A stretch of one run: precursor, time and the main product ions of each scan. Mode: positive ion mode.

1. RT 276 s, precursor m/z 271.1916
91.0605[87],129.1520[84],140.1473[103],163.0788[114],192.1145[110],217.1943[95],229.2126[156],240.0951[87],
266.9686[84],271.1882[999]

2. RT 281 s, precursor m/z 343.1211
105.0319[105],153.0164[87],163.0735[146],239.0675[55],240.2311[104],281.0788[55],309.0734[49],313.0695[59],
328.0915[50],343.1160[999]

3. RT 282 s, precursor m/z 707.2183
139.0526[81],185.0921[68],195.1187[71],247.1264[68],335.0495[214],365.0974[999],366.0991[285],421.1588[78],
614.3540[78],626.1384[74]

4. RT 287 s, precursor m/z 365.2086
135.0286[297],143.0905[286],163.1524[262],167.1046[286],287.1014[274],322.7693[274],347.1970[631],348.1988[345],
363.2113[297],365.2078[999]

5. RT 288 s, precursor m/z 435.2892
95.0620[115],135.0425[120],135.1164[107],139.0472[167],297.0396[120],418.1330[111],432.2393[124],433.1491[999],
433.2206[132],433.2583[201]

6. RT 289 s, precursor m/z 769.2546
333.2073[113],335.2143[596],336.2227[205],337.1054[999],337.1955[169],337.2384[137],338.1065[451],455.1286[842],
456.1294[185],701.7426[121]

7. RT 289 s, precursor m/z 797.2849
163.0864[91],365.1334[999],365.1888[102],365.2347[113],366.1346[292],367.1322[172],392.1644[95],425.0845[162],
455.1288[295],538.1807[102]

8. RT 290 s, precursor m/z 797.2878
131.0842[97],221.0791[87],365.1343[999],366.1349[408],367.1423[100],425.0845[110],455.1318[311],456.1376[134],
457.1333[157],684.4077[90]

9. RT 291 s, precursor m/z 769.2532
317.2085[130],330.1766[118],335.2181[999],336.2201[235],337.1028[877],337.2247[155],338.1041[319],455.1298[600],
456.1258[134],457.1351[143]

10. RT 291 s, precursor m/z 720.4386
221.1116[94],288.2892[999],289.2907[247],403.1006[694],404.1018[124],433.1491[465],434.1485[178],435.1540[113],
450.2675[105],455.1324[113]

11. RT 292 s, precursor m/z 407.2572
121.0380[85],122.0411[78],201.1467[78],278.1841[78],325.0847[98],389.2462[193],390.2455[95],391.2557[91],
405.2290[98],407.2529[999]

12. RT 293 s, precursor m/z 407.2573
121.0377[90],175.0801[74],193.1272[80],199.1441[74],331.1565[84],387.2498[74],389.2444[362],391.3578[77],
405.2591[104],407.2526[999]

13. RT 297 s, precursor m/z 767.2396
201.0931[49],277.2033[47],351.1978[49],365.0604[404],393.2045[47],395.1081[999],395.2424[86],396.1118[256],
397.1766[60],765.3557[82]

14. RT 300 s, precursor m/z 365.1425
170.0901[394],217.1184[289],229.1963[289],251.0365[289],286.1358[302],301.1903[328],327.2106[289],348.2485[999],
349.2567[302],363.1762[289]

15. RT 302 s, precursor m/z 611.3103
168.0982[60],171.0964[58],209.1414[60],227.1418[58],249.1497[65],542.2010[60],573.3193[60],608.2766[60],
609.3744[68],611.3024[999]

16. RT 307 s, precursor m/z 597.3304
99.0091[71],125.0970[71],154.9812[74],228.0627[63],273.1830[63],372.1654[63],383.2508[66],399.2715[63],
595.3420[365],597.3215[999]

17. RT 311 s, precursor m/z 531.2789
119.0847[999],120.0898[67],133.0636[213],235.1434[92],261.1111[79],263.1273[267],307.1166[92],397.1971[93],
411.1789[114],531.2747[334]

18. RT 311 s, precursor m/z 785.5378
268.2622[999],269.2665[130],371.3264[648],372.3291[173],373.3322[33]

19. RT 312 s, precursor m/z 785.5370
268.2621[788],269.2647[140],270.2635[34],371.3243[999],372.3273[225]

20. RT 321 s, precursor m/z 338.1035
119.0523[319],127.0391[319],151.0904[291],165.0704[291],203.1027[305],237.1591[347],245.1055[375],284.1984[305],
335.2157[416],338.1035[999]

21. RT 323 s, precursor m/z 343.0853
105.0322[999],149.0579[483],163.0727[284],176.9978[246],238.9931[146],265.0119[321],269.0118[138],283.0224[227],
325.2031[146],343.0831[926]

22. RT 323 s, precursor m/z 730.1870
105.0290[154],149.0618[228],191.0962[98],197.0059[102],215.0193[147],416.0636[715],417.0639[172],434.0739[999],
435.0766[179],730.1890[144]

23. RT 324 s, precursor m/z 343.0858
105.0331[542],149.0590[621],150.0599[164],163.0747[336],265.0145[127],267.0133[179],283.0258[198],284.0287[119],
341.0854[96],343.0834[999]

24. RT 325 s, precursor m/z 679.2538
105.0352[112],111.0420[74],183.1126[70],239.1170[77],267.1837[74],337.1048[643],338.1147[173],365.1351[999],
366.1381[234],476.2756[86]

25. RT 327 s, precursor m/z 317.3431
105.0328[314],111.1129[54],129.0911[61],141.1235[51],149.0580[999],150.0620[148],281.2432[69],292.2008[51],
298.3015[51],299.2493[51]

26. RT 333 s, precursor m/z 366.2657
158.0782[124],216.1205[84],267.1648[84],311.2430[87],323.1220[96],341.1239[105],342.1448[78],348.2503[152],
359.1392[152],366.2635[999]

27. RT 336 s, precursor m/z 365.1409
120.0829[650],145.0955[575],159.1148[575],171.1123[625],209.1267[575],257.1786[549],334.1958[549],359.1363[999],
363.1871[650],363.2520[625]

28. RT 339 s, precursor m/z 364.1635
97.9909[799],103.0536[879],149.0931[879],177.1649[879],191.1100[919],207.0974[999],221.1886[839],323.1161[879],
347.2818[879],361.2225[839]

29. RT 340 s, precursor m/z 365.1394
113.0558[113],125.0349[113],189.0844[107],209.1178[215],243.0959[102],251.1782[102],283.2374[118],305.3171[102],
347.1787[107],363.1552[999]

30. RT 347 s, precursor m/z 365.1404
135.1119[396],153.0862[471],157.0125[396],158.1006[433],165.1254[452],238.0325[396],243.1051[433],342.2540[471],
348.2719[415],363.1564[999]

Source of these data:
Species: Homo sapiens
Mass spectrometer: maXis
Preparation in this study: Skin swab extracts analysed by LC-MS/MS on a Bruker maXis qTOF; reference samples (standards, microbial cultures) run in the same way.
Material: skin swab
Project: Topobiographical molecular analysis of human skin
